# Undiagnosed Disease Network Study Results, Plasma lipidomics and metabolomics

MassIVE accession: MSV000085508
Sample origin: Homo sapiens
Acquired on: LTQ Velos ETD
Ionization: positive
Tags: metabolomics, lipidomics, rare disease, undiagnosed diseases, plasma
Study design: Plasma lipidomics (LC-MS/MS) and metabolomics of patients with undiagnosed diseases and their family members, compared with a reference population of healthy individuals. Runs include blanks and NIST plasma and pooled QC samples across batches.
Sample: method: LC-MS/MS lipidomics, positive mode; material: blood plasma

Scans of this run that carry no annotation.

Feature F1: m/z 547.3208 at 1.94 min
169.183 : 9
255.178 : 9
269.307 : 12
305.205 : 9
341.278 : 11
345.345 : 9
361.230 : 11
362.307 : 9
373.120 : 13
383.281 : 9
417.184 : 67
427.270 : 22
447.160 : 14
449.077 : 36
459.284 : 20
470.396 : 11
472.215 : 9
473.283 : 11
487.312 : 33
489.392 : 26
496.426 : 10
503.342 : 23
511.513 : 16
512.273 : 28
528.673 : 51
529.501 : 100
530.466 : 69
538.643 : 9

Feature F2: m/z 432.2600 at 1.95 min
99.081 : 5
113.066 : 4
355.213 : 4
381.361 : 4
397.196 : 11
415.170 : 100

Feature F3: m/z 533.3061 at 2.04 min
258.992 : 6
272.902 : 5
281.073 : 10
302.906 : 11
343.173 : 5
345.379 : 5
398.465 : 7
403.235 : 12
435.173 : 6
444.212 : 6
445.296 : 6
457.324 : 6
459.324 : 5
473.169 : 18
475.312 : 9
480.034 : 7
486.483 : 6
489.305 : 5
493.557 : 5
494.722 : 5
498.379 : 15
501.166 : 11
511.859 : 9
515.374 : 47
516.237 : 29
521.334 : 7
524.499 : 100
527.078 : 18

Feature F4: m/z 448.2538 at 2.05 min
97.106 : 14
99.064 : 13
111.133 : 9
113.006 : 11
115.141 : 16
123.024 : 11
125.048 : 7
137.121 : 5
141.042 : 12
153.147 : 8
155.146 : 6
157.144 : 15
169.091 : 26
181.091 : 6
187.132 : 9
204.129 : 7
301.183 : 7
318.272 : 35
371.248 : 11
385.254 : 9
388.391 : 5
397.319 : 7
403.322 : 7
413.272 : 39
429.396 : 9
430.415 : 29
431.242 : 100
439.424 : 58

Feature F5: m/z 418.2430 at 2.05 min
97.064 : 100
121.024 : 66
123.116 : 79
125.932 : 56
128.959 : 61
137.006 : 60
225.895 : 72
250.989 : 72
321.190 : 58
401.235 : 72
401.295 : 63

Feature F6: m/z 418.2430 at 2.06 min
249.107 : 6
251.183 : 6
261.788 : 6
275.190 : 8
293.216 : 7
299.117 : 6
305.131 : 6
306.092 : 6
319.234 : 9
321.083 : 6
326.926 : 6
331.309 : 12
342.166 : 6
345.265 : 6
359.362 : 16
361.302 : 15
363.252 : 9
373.309 : 9
375.308 : 11
377.416 : 6
383.421 : 16
384.304 : 21
391.301 : 7
400.340 : 7
401.221 : 100
402.203 : 63
410.172 : 58
410.964 : 18

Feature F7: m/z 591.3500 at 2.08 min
235.102 : 5
323.108 : 5
531.987 : 7
559.892 : 20
570.324 : 4
572.875 : 4
573.514 : 8
574.397 : 6
579.577 : 9
582.874 : 100
585.458 : 4

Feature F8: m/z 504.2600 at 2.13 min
441.233 : 11
487.266 : 100
495.014 : 12

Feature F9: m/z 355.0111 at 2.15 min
235.131 : 10
247.167 : 7
279.207 : 15
292.984 : 26
294.930 : 30
309.039 : 100
311.099 : 11
337.147 : 50

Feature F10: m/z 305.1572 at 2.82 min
123.067 : 6
133.019 : 8
137.106 : 4
163.151 : 4
175.066 : 13
189.069 : 4
191.013 : 26
193.136 : 13
203.101 : 5
205.094 : 10
209.264 : 4
217.158 : 6
223.100 : 5
231.033 : 11
241.227 : 5
245.174 : 28
247.202 : 15
259.213 : 13
261.195 : 9
263.085 : 5
269.175 : 19
270.099 : 4
273.122 : 7
287.123 : 100
288.175 : 9

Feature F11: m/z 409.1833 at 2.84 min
123.138 : 13
179.128 : 11
193.157 : 12
195.083 : 8
209.074 : 18
221.152 : 11
223.201 : 21
235.176 : 8
237.169 : 18
251.122 : 15
277.133 : 15
279.238 : 23
291.215 : 12
293.074 : 11
295.127 : 40
307.218 : 16
309.265 : 20
321.214 : 24
327.082 : 20
335.270 : 15
347.342 : 11
349.218 : 62
351.164 : 32
363.236 : 12
373.298 : 9
390.300 : 15
391.256 : 100
400.092 : 17

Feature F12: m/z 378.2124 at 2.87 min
97.061 : 36
99.043 : 61
101.044 : 17
109.030 : 13
113.068 : 35
115.062 : 37
123.156 : 23
125.115 : 9
131.057 : 10
137.134 : 12
139.184 : 11
141.058 : 29
142.155 : 12
155.156 : 9
157.088 : 39
231.227 : 13
248.308 : 29
289.310 : 8
303.137 : 8
315.269 : 7
318.188 : 22
334.293 : 8
342.196 : 7
343.223 : 29
346.284 : 9
359.393 : 13
360.249 : 80
361.172 : 100

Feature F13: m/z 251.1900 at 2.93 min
59.022 : 39
101.044 : 6
117.054 : 100
123.060 : 12
135.162 : 13
163.139 : 4
175.125 : 88
191.127 : 9
193.139 : 23
205.140 : 7
209.057 : 14
215.219 : 9
233.109 : 71

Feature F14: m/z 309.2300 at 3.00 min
59.062 : 13
101.078 : 7
109.148 : 5
115.076 : 9
117.096 : 89
123.098 : 14
137.095 : 5
175.090 : 97
179.163 : 7
181.150 : 4
193.119 : 37
195.168 : 5
207.183 : 5
209.093 : 4
221.114 : 8
231.185 : 5
233.178 : 46
237.149 : 5
247.186 : 7
249.089 : 19
251.154 : 42
263.164 : 13
267.203 : 8
273.164 : 11
291.173 : 100
292.117 : 5

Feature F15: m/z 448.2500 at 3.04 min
97.104 : 20
99.045 : 20
101.138 : 8
109.102 : 13
111.026 : 9
113.031 : 12
115.025 : 20
123.077 : 16
139.122 : 8
141.158 : 11
155.161 : 9
157.048 : 14
165.055 : 8
169.087 : 26
204.123 : 9
318.186 : 38
326.265 : 14
371.190 : 16
381.287 : 9
385.229 : 12
403.282 : 11
404.657 : 13
413.219 : 28
429.401 : 10
430.425 : 47
431.223 : 100
439.731 : 19
442.308 : 23

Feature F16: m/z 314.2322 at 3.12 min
85.058 : 20
153.121 : 9
255.164 : 92
297.207 : 6
314.236 : 100

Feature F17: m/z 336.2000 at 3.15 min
97.136 : 10
101.105 : 9
113.138 : 7
115.145 : 8
131.099 : 4
164.166 : 5
179.165 : 5
181.185 : 4
218.231 : 4
222.160 : 6
235.947 : 4
248.259 : 4
269.220 : 5
276.240 : 12
277.142 : 68
278.216 : 11
285.241 : 8
290.099 : 6
291.018 : 5
292.342 : 5
294.233 : 4
300.316 : 14
301.244 : 8
318.221 : 100
319.156 : 37

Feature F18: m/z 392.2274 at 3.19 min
97.069 : 21
98.997 : 30
101.114 : 6
111.110 : 9
113.058 : 27
115.057 : 12
123.123 : 8
127.100 : 13
139.135 : 9
141.101 : 7
149.129 : 7
157.011 : 20
262.141 : 9
280.228 : 5
329.199 : 12
332.224 : 8
333.271 : 7
334.237 : 8
337.114 : 6
341.286 : 11
347.232 : 5
348.403 : 6
356.331 : 9
357.259 : 27
373.261 : 12
374.289 : 67
375.179 : 100
384.196 : 9

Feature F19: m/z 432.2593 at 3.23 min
97.064 : 73
98.984 : 98
99.044 : 71
101.059 : 34
113.059 : 100
123.042 : 58
123.081 : 78
127.074 : 51
131.071 : 48
133.086 : 75
137.097 : 44
159.097 : 36
160.125 : 34
180.224 : 37
191.072 : 38
192.809 : 38
208.078 : 43
244.993 : 38
301.920 : 36
321.027 : 67
373.159 : 55
377.091 : 70
415.244 : 40
415.315 : 42
423.443 : 37

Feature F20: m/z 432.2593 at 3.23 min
113.082 : 4
123.106 : 4
275.184 : 6
303.230 : 6
305.259 : 5
319.223 : 5
321.051 : 9
333.148 : 6
335.203 : 5
345.184 : 9
369.163 : 6
373.148 : 20
375.315 : 4
377.133 : 9
382.289 : 5
387.125 : 16
388.182 : 11
389.197 : 7
391.302 : 4
397.233 : 11
398.252 : 10
415.311 : 69
416.240 : 100

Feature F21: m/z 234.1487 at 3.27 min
84.084 : 100
216.186 : 6
217.102 : 13

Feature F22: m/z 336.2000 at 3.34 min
97.108 : 8
99.030 : 7
101.027 : 5
111.121 : 5
113.118 : 7
115.127 : 10
123.143 : 12
131.047 : 9
138.102 : 5
141.150 : 6
163.212 : 5
164.114 : 5
181.161 : 6
206.165 : 8
218.149 : 5
222.113 : 11
247.266 : 5
248.191 : 8
276.305 : 17
278.110 : 17
285.246 : 7
291.191 : 9
292.265 : 7
294.021 : 9
300.199 : 25
301.053 : 13
318.196 : 100
319.192 : 49

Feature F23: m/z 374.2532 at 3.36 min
113.008 : 11
146.145 : 33
169.186 : 5
297.207 : 11
311.382 : 6
329.197 : 8
339.176 : 20
355.293 : 5
356.309 : 21
357.221 : 100

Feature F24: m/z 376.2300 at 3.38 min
97.051 : 12
99.029 : 37
109.117 : 5
111.065 : 9
113.005 : 10
114.993 : 6
123.030 : 8
125.112 : 5
139.063 : 4
157.059 : 49
169.138 : 8
171.095 : 4
209.182 : 6
246.173 : 5
299.092 : 10
301.149 : 5
313.245 : 5
316.168 : 5
325.170 : 5
331.264 : 5
341.051 : 46
358.361 : 30
359.175 : 100

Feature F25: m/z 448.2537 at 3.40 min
97.067 : 13
99.058 : 16
101.114 : 7
109.044 : 13
111.104 : 10
113.060 : 15
115.141 : 15
125.060 : 7
141.153 : 9
157.065 : 15
165.184 : 6
169.138 : 21
171.095 : 6
187.057 : 8
204.096 : 7
301.231 : 7
318.214 : 29
348.749 : 12
371.203 : 17
385.264 : 7
388.210 : 7
395.205 : 7
397.287 : 7
403.267 : 7
413.250 : 26
429.390 : 11
430.425 : 43
431.270 : 100

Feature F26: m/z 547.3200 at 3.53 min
177.084 : 5
221.196 : 6
265.126 : 7
303.151 : 5
309.234 : 4
329.324 : 5
343.180 : 4
374.113 : 6
417.198 : 28
418.290 : 5
449.170 : 9
459.199 : 11
485.504 : 6
487.310 : 8
489.263 : 11
497.416 : 5
498.139 : 5
500.438 : 5
503.496 : 27
504.541 : 8
510.823 : 5
511.522 : 5
512.286 : 10
529.178 : 85
530.297 : 46
538.607 : 15
540.962 : 68
547.325 : 100

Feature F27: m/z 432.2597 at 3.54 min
113.039 : 6
387.159 : 33
397.123 : 12
415.269 : 100

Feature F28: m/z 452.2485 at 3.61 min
97.109 : 13
99.042 : 20
101.057 : 6
111.148 : 14
113.046 : 23
123.057 : 11
157.034 : 12
322.325 : 6
337.254 : 6
351.294 : 7
363.219 : 8
364.281 : 9
388.120 : 41
392.250 : 18
394.256 : 6
395.162 : 18
396.194 : 68
406.353 : 8
410.223 : 6
411.265 : 9
416.329 : 11
417.320 : 12
418.353 : 7
433.335 : 29
434.261 : 100
435.278 : 33
443.385 : 51
444.412 : 6

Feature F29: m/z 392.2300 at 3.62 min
97.040 : 16
99.042 : 34
101.122 : 8
109.097 : 11
111.113 : 8
113.021 : 22
115.036 : 12
123.139 : 12
127.080 : 10
141.176 : 8
149.090 : 8
153.090 : 7
157.105 : 20
169.075 : 7
171.109 : 9
262.245 : 10
329.203 : 13
332.271 : 10
341.241 : 13
346.325 : 12
347.244 : 7
351.308 : 10
357.165 : 40
369.127 : 9
373.374 : 19
374.282 : 78
375.243 : 100
384.023 : 19

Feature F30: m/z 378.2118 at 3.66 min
85.054 : 14
97.062 : 55
99.047 : 100
101.093 : 31
109.108 : 11
111.127 : 21
113.086 : 39
115.059 : 74
123.078 : 40
137.116 : 20
139.178 : 10
141.037 : 46
142.153 : 11
154.987 : 12
157.127 : 62
159.142 : 19
169.039 : 11
171.156 : 10
231.197 : 16
248.271 : 40
311.254 : 11
318.272 : 15
320.288 : 12
326.968 : 12
337.263 : 13
343.276 : 19
360.333 : 90
361.222 : 74

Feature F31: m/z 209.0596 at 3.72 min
113.122 : 8
121.092 : 8
135.164 : 7
149.107 : 15
151.168 : 11
163.086 : 12
167.139 : 26
173.147 : 5
181.146 : 5
191.141 : 100

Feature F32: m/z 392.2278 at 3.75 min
97.125 : 15
99.037 : 29
101.055 : 10
109.039 : 8
111.089 : 13
113.056 : 22
115.081 : 13
123.125 : 14
127.134 : 13
137.117 : 7
149.051 : 9
157.142 : 23
169.108 : 6
171.142 : 7
262.260 : 12
280.201 : 10
329.286 : 9
332.275 : 9
337.148 : 6
341.129 : 10
346.224 : 10
351.073 : 7
356.292 : 15
357.161 : 37
373.348 : 16
374.292 : 71
375.170 : 100
384.263 : 16

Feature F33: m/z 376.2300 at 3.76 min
97.134 : 12
99.080 : 32
101.063 : 7
111.057 : 5
113.104 : 7
115.026 : 5
123.034 : 6
125.024 : 6
155.170 : 4
157.011 : 50
169.106 : 11
299.227 : 6
300.938 : 5
313.237 : 6
316.231 : 5
318.339 : 5
330.981 : 7
341.223 : 33
358.319 : 21
359.220 : 100
367.438 : 8
376.230 : 25

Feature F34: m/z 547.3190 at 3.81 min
177.196 : 7
245.115 : 6
283.158 : 7
417.278 : 48
418.352 : 10
422.427 : 11
439.245 : 12
447.207 : 6
449.230 : 7
459.141 : 11
468.486 : 18
471.426 : 9
473.392 : 6
481.707 : 29
482.387 : 18
484.436 : 9
485.502 : 7
487.291 : 14
489.315 : 18
501.227 : 7
503.428 : 10
511.479 : 14
512.296 : 18
528.619 : 14
529.427 : 100
530.348 : 75
538.211 : 21
539.009 : 9

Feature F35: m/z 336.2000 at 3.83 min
97.077 : 10
99.122 : 8
111.086 : 6
121.151 : 7
131.113 : 6
137.129 : 4
173.133 : 4
206.222 : 5
222.251 : 6
248.257 : 10
275.270 : 4
276.227 : 6
278.300 : 9
290.264 : 4
292.167 : 5
300.281 : 13
301.219 : 7
304.306 : 4
318.227 : 100
319.206 : 39

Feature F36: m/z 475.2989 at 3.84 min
111.118 : 4
113.034 : 7
123.086 : 6
157.195 : 6
346.170 : 8
399.198 : 7
419.392 : 9
441.386 : 15
457.387 : 6
458.547 : 21
459.309 : 100

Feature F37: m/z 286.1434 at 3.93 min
201.061 : 100
268.218 : 4
269.162 : 9

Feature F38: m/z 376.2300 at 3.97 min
97.114 : 15
99.046 : 38
101.118 : 5
109.080 : 5
111.084 : 7
113.145 : 9
115.100 : 6
125.070 : 4
141.175 : 6
157.082 : 53
169.069 : 9
171.197 : 5
183.184 : 4
299.267 : 7
313.252 : 5
316.193 : 6
321.027 : 8
340.354 : 5
341.178 : 42
357.362 : 7
358.408 : 30
359.232 : 100

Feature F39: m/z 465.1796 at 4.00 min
387.196 : 61
409.105 : 34
433.161 : 100
447.321 : 8

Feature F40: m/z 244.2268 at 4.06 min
156.006 : 6
167.130 : 10
226.237 : 100
227.189 : 70

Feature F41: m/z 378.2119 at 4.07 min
95.131 : 19
97.070 : 63
99.086 : 56
101.116 : 36
109.107 : 15
111.083 : 32
113.101 : 29
115.131 : 64
123.119 : 18
127.056 : 9
131.137 : 10
137.174 : 10
139.111 : 12
141.039 : 33
157.148 : 46
159.176 : 15
203.175 : 9
231.112 : 16
248.179 : 38
290.278 : 14
301.302 : 9
315.209 : 8
318.234 : 29
325.367 : 7
343.183 : 23
359.231 : 14
360.237 : 93
361.166 : 100

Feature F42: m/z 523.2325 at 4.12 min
279.180 : 12
293.142 : 10
321.387 : 12
323.237 : 10
337.043 : 12
349.325 : 15
353.184 : 10
365.217 : 14
393.330 : 26
407.394 : 10
409.303 : 11
415.316 : 11
435.278 : 21
449.318 : 10
461.313 : 27
463.321 : 55
465.195 : 97
477.267 : 15
479.264 : 14
480.584 : 10
487.329 : 14
504.345 : 28
505.335 : 93
506.213 : 21
514.132 : 65
514.969 : 100
516.853 : 18
517.465 : 12

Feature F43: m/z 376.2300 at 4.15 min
97.077 : 11
99.021 : 40
101.087 : 5
109.024 : 4
111.110 : 5
113.025 : 12
115.099 : 7
123.101 : 6
132.160 : 7
133.154 : 4
141.169 : 5
153.139 : 4
155.022 : 4
157.043 : 56
169.049 : 7
171.144 : 5
299.112 : 11
313.270 : 6
316.287 : 7
321.061 : 23
325.381 : 6
341.209 : 43
357.441 : 7
358.311 : 23
359.130 : 100

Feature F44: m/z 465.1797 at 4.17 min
387.222 : 61
409.126 : 36
433.170 : 100

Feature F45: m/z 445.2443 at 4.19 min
255.190 : 8
311.217 : 5
313.169 : 5
314.027 : 4
315.112 : 5
343.195 : 4
347.324 : 4
357.305 : 8
368.365 : 4
371.249 : 5
381.420 : 5
382.287 : 7
385.276 : 17
387.164 : 17
399.316 : 14
400.308 : 7
401.378 : 6
409.353 : 15
410.213 : 9
426.435 : 10
427.366 : 100
428.248 : 69
429.124 : 44
436.764 : 31

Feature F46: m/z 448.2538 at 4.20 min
97.084 : 6
99.058 : 7
109.147 : 6
111.101 : 5
113.110 : 7
115.085 : 9
123.149 : 7
125.043 : 4
141.187 : 6
157.168 : 8
169.090 : 14
204.070 : 4
318.201 : 17
355.752 : 23
371.198 : 5
385.335 : 4
392.081 : 100
413.320 : 13
429.398 : 12
430.489 : 26
431.285 : 48
439.883 : 4

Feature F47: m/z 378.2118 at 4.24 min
95.089 : 15
97.134 : 46
99.138 : 80
101.049 : 26
111.093 : 24
113.110 : 50
115.082 : 54
123.125 : 41
125.141 : 13
137.116 : 24
139.078 : 14
141.110 : 41
142.138 : 12
155.166 : 12
157.049 : 58
159.056 : 15
231.175 : 18
248.133 : 43
257.018 : 10
315.263 : 11
318.210 : 11
319.209 : 10
322.099 : 21
327.281 : 10
343.246 : 15
348.322 : 9
360.273 : 81
361.162 : 100

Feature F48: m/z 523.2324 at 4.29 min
197.122 : 5
221.252 : 6
265.186 : 6
279.233 : 6
293.253 : 6
309.287 : 6
335.291 : 8
351.429 : 7
363.261 : 6
365.183 : 7
393.377 : 17
409.329 : 11
421.347 : 7
423.275 : 6
425.316 : 7
433.448 : 5
435.262 : 16
451.479 : 5
461.455 : 6
463.276 : 33
464.373 : 11
465.247 : 100
472.890 : 7
479.255 : 9
487.439 : 14
505.418 : 57
506.407 : 18
514.817 : 14

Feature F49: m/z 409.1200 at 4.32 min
331.155 : 66
349.157 : 4
377.099 : 100
391.290 : 14

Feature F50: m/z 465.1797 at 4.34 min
387.197 : 61
409.124 : 43
433.186 : 100

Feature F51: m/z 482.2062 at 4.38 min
297.110 : 13
414.169 : 5
419.676 : 100
420.422 : 14
421.121 : 10
422.285 : 4
447.349 : 10
463.485 : 16
464.331 : 23
465.264 : 73
